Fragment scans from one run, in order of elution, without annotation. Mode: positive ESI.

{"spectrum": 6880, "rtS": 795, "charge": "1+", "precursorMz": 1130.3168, "mz_array": [91.058,95.086,149.045,167.056,168.055,184.074,215.021,215.044,221.085,222.087,225.043,226.044,239.096,240.096,241.094,281.052,285.010,286.013,299.062,300.063,301.062,341.018,344.977,345.978,355.071,356.071,357.068,359.029,360.029,361.026,415.037,416.038,417.037,429.090,430.087,431.088], "intensity_array": [29,7,35,47,7,11,34,19,34,7,57,12,80,24,11,14,36,7,100,24,19,10,16,7,74,28,25,70,27,26,13,7,7,21,11,10]}

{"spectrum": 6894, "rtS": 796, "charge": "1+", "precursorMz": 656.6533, "mz_array": [60.935,608.633,638.644,656.654], "intensity_array": [1,4,5,100]}

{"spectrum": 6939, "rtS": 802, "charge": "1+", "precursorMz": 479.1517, "mz_array": [97.011,479.153], "intensity_array": [100,8]}

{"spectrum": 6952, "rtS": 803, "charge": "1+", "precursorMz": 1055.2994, "mz_array": [73.048,86.097,91.058,149.045,167.056,184.074,215.097,215.120,215.150,221.085,222.086,225.043,226.043,227.023,239.095,240.096,281.052,285.010,286.010,295.103,299.062,300.063,341.019,344.977,355.070,356.071,359.029,360.030,373.083,400.984,401.984,415.037,416.036,418.992,429.087,430.089], "intensity_array": [60,5,28,31,43,55,18,23,5,28,6,47,8,5,68,15,12,33,12,5,100,29,6,14,73,34,54,24,4,4,5,15,7,6,11,8]}

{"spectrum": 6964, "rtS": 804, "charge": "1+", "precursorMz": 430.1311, "mz_array": [97.011,215.117,430.131], "intensity_array": [100,3,6]}

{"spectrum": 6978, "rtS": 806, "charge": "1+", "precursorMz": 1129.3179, "mz_array": [91.058,109.102,123.117,149.045,150.046,167.056,168.056,221.085,222.085,225.043,226.045,227.023,239.095,240.096,268.978,281.051,282.052,285.010,286.011,299.062,300.063,324.988,341.019,344.980,345.977,355.070,356.072,359.029,360.030,400.987,415.036,416.040,418.996,419.997,429.090,430.090], "intensity_array": [33,5,4,38,6,47,7,38,9,60,10,8,83,22,6,18,4,41,9,100,31,4,14,14,5,76,35,84,30,8,13,8,9,8,25,16]}

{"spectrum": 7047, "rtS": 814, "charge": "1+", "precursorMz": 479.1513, "mz_array": [97.011,215.190,215.212,479.152], "intensity_array": [100,2,2,7]}

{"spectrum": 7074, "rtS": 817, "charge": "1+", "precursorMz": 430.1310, "mz_array": [97.011,430.131], "intensity_array": [100,6]}

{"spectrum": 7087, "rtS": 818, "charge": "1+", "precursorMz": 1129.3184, "mz_array": [91.058,109.102,149.045,167.056,168.057,221.085,222.086,225.043,226.043,227.023,239.095,240.096,268.979,281.052,282.053,285.010,286.010,295.103,299.062,300.063,341.019,342.019,344.976,345.977,355.070,356.071,359.029,360.030,400.985,401.987,415.036,416.039,418.995,419.997,429.089,430.090], "intensity_array": [43,4,34,59,6,28,7,61,14,6,87,22,4,15,6,38,11,5,100,35,10,5,15,6,76,37,79,35,6,5,15,11,11,7,20,11]}

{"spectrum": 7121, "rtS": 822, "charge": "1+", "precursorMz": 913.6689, "mz_array": [69.071,71.086,74.061,80.042,83.086,95.086,97.102,107.087,109.102,123.117,132.108,137.134,184.072,246.138,301.686,702.882,703.007,813.957], "intensity_array": [41,61,42,36,62,49,41,45,100,50,43,40,46,41,92,52,67,50]}

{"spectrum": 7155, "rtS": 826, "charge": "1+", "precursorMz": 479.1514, "mz_array": [97.011,215.197,479.152], "intensity_array": [100,2,8]}

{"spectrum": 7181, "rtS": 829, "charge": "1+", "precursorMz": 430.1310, "mz_array": [97.011,215.134,430.132], "intensity_array": [100,2,6]}

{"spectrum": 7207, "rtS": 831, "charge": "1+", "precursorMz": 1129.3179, "mz_array": [91.058,95.086,149.045,167.056,168.057,221.085,222.085,225.043,226.044,227.024,239.095,240.096,268.979,281.050,282.054,285.010,286.011,299.062,300.062,341.018,342.018,344.977,345.977,355.070,356.070,359.029,360.029,400.985,415.038,416.036,418.997,419.996,429.086,430.091,705.300,705.434], "intensity_array": [27,6,41,49,5,27,9,62,14,7,91,20,4,15,5,42,12,100,29,11,5,11,5,75,34,82,28,6,16,6,13,6,19,13,5,6]}

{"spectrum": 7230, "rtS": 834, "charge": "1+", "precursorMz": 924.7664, "mz_array": [71.086,74.061,74.097,81.070,109.102,646.497], "intensity_array": [2,100,3,2,2,2]}

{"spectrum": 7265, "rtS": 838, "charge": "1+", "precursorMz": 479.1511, "mz_array": [97.011,215.189,215.212,479.152], "intensity_array": [100,2,2,8]}

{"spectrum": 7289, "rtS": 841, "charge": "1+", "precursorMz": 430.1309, "mz_array": [97.011,430.132], "intensity_array": [100,5]}

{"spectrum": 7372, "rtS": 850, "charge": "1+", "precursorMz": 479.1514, "mz_array": [97.011,479.152], "intensity_array": [100,7]}

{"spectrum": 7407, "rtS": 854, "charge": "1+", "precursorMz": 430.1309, "mz_array": [97.011,430.131], "intensity_array": [100,6]}

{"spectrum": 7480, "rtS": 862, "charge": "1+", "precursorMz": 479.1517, "mz_array": [97.011,479.153], "intensity_array": [100,8]}

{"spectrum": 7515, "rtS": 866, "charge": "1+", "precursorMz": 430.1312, "mz_array": [97.011,430.131], "intensity_array": [100,6]}

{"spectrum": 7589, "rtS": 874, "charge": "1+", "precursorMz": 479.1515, "mz_array": [97.011,479.152], "intensity_array": [100,7]}

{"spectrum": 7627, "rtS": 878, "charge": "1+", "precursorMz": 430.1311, "mz_array": [97.011,430.132], "intensity_array": [100,6]}

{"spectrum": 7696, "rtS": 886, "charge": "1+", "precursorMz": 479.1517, "mz_array": [97.011,479.152], "intensity_array": [100,7]}

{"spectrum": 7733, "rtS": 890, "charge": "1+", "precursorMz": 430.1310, "mz_array": [97.011,430.132], "intensity_array": [100,5]}

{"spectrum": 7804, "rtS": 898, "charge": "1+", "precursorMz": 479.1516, "mz_array": [97.011,479.152], "intensity_array": [100,7]}

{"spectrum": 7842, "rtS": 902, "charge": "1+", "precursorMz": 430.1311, "mz_array": [97.011,430.131], "intensity_array": [100,5]}

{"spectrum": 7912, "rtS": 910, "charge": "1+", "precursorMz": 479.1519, "mz_array": [97.011,479.152], "intensity_array": [100,8]}

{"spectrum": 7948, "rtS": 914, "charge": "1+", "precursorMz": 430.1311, "mz_array": [97.011,430.132], "intensity_array": [100,6]}

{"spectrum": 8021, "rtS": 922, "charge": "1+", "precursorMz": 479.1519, "mz_array": [97.011,215.196,479.152], "intensity_array": [100,3,8]}

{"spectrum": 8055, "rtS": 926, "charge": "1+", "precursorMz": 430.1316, "mz_array": [97.011,430.132], "intensity_array": [100,5]}

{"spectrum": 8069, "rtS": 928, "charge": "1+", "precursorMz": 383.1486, "mz_array": [57.071,60.937,71.086,81.071,95.086,100.113,210.091,327.078,343.136,363.142,383.148], "intensity_array": [1,1,1,1,1,1,1,2,29,15,100]}

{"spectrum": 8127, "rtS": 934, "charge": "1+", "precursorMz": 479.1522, "mz_array": [97.011,479.152], "intensity_array": [100,7]}

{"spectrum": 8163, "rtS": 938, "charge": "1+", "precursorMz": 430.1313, "mz_array": [97.011,430.132], "intensity_array": [100,6]}

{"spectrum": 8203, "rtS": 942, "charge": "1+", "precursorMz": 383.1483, "mz_array": [57.071,81.070,100.112,210.091,327.079,343.136,363.142,383.148], "intensity_array": [1,1,1,1,2,31,15,100]}

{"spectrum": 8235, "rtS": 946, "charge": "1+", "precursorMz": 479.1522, "mz_array": [97.011,479.152], "intensity_array": [100,7]}

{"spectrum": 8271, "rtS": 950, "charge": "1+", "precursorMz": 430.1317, "mz_array": [97.011,430.132], "intensity_array": [100,5]}

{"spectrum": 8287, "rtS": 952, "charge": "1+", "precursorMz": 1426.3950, "mz_array": [149.045,167.056,168.057,221.085,222.086,225.043,226.044,227.021,239.095,240.097,241.093,281.051,285.010,286.010,295.104,299.062,300.062,301.059,341.020,344.978,345.977,355.071,356.071,357.067,359.029,359.076,360.029,361.027,415.038,416.038,417.036,418.996,429.091,430.091,709.068,1426.408], "intensity_array": [31,57,5,26,5,67,12,6,98,18,8,15,27,6,5,100,27,16,7,13,5,54,21,12,69,5,24,14,11,6,5,7,17,7,6,8]}

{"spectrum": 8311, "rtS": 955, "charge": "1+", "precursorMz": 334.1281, "mz_array": [274.110,294.115,314.122,334.128], "intensity_array": [3,100,74,35]}

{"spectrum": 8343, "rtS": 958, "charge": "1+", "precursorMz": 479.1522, "mz_array": [97.011,479.152], "intensity_array": [100,7]}

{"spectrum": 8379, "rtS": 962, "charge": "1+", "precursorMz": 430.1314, "mz_array": [97.011,430.132], "intensity_array": [100,5]}

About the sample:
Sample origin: Danio rerio
MS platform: Thermo Q Exactive HF-X Orbitrap
Time: 4 weeks
Genotype: tango2 mutant
Material: muscle
Method: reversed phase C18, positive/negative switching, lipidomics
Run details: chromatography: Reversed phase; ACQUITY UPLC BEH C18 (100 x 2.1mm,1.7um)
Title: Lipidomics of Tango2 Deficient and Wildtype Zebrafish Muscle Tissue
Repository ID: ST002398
